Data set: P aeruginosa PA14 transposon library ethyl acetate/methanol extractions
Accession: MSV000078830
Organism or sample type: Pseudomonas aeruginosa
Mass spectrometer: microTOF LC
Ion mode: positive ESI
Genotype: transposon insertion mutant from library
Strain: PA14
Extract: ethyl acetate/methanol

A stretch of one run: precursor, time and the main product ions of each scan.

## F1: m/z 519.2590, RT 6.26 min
(519.2595;100)
(419.2840;9)
(364.1805;9)
(420.2192;7)
(147.1163;6)
(363.1687;6)
(517.4764;6)
(503.3207;5)
(307.1030;5)
(371.2823;5)
(503.1920;5)
(251.1158;4)
(331.2179;4)

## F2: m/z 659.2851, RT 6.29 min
(659.2865;100)
(484.2841;10)
(393.1635;8)
(536.1442;8)
(519.2577;7)
(304.2055;7)
(182.0246;7)
(316.2404;7)
(520.2590;7)
(344.1846;5)

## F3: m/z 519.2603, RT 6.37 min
(519.2621;100)
(251.0476;16)
(363.1775;12)
(419.2180;10)
(516.5056;9)
(174.0557;9)
(227.1123;9)
(364.1641;9)
(307.1143;7)
(476.3494;6)
(257.0394;6)

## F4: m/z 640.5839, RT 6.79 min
(283.2637;100)
(311.2969;37)
(255.2326;32)
(284.2667;21)
(312.2955;20)
(135.9999;16)
(286.1859;15)
(583.3500;14)
(603.8491;13)
(274.1771;13)
(260.1544;12)
(476.4726;12)
(637.6737;10)
(638.6036;10)
(438.1631;9)
(565.3246;9)
(285.2531;9)
(211.1485;8)

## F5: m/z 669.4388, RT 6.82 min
(311.2924;100)
(669.4310;41)
(283.2614;37)
(312.2901;18)
(505.9838;16)
(309.2806;15)
(288.2007;12)
(270.1399;10)
(310.2834;10)
(284.2626;10)
(287.1844;9)
(620.8387;9)
(326.2888;9)
(285.2825;8)
(286.1822;8)
(158.9579;7)
(289.2026;7)
(430.9094;7)

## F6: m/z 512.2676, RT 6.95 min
(466.2590;100)
(226.0520;63)
(227.0626;60)
(512.2662;39)
(299.0867;23)
(467.2626;22)
(381.1569;21)
(451.2377;20)
(409.1964;17)
(494.2615;14)
(437.2243;14)
(367.1310;12)
(272.0597;12)
(228.0591;12)
(423.2021;10)
(268.0999;9)
(339.2227;9)
(315.3557;9)

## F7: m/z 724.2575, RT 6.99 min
(683.2310;100)
(685.2299;35)
(684.2370;33)
(667.1985;16)
(686.2308;9)
(415.1054;7)
(399.0811;6)
(359.0522;5)
(627.1736;5)
(433.1158;5)
(333.0330;5)
(722.3538;4)
(279.1140;4)
(669.1924;4)
(721.3496;3)
(668.2028;3)
(385.0916;3)

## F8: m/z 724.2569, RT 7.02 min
(683.2353;100)
(685.2330;31)
(684.2367;29)
(686.2292;10)
(667.2064;10)
(669.2007;7)
(415.1082;5)
(417.1041;5)
(359.0489;5)
(668.2063;4)
(722.3635;4)
(279.1078;4)
(721.3531;3)

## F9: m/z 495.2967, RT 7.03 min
(495.3000;100)
(158.9586;11)
(451.3018;11)
(320.3355;10)
(95.0813;9)
(405.4821;9)
(455.3981;8)
(452.2884;8)
(472.3802;8)
(351.2462;8)
(280.2497;6)
(436.3002;6)
(453.3600;6)
(492.8097;6)
(492.3231;4)

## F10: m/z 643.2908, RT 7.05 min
(643.2910;100)
(283.2657;42)
(260.1718;16)
(312.2973;10)
(284.2711;9)
(311.3160;9)
(641.4037;8)
(217.1099;7)
(393.2907;6)
(309.0903;6)
(356.0886;6)
(224.0490;6)
(600.3177;5)
(575.3903;5)
(272.2085;5)
(270.9794;4)
(269.1985;4)
(285.3409;4)

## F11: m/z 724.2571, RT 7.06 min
(683.2322;100)
(685.2329;32)
(684.2341;29)
(667.1976;12)
(686.2339;10)
(415.1097;8)
(669.2039;7)
(668.2002;4)
(627.1691;4)
(279.1044;4)
(399.0804;4)
(385.0918;3)
(359.0465;3)
(333.0280;3)

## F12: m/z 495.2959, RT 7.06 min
(495.2963;100)
(148.1156;9)
(224.9181;7)
(241.1860;7)
(382.3448;7)
(390.3130;7)
(429.3242;7)
(453.3113;6)
(251.0557;6)
(452.2741;6)
(211.1312;5)
(312.2973;5)
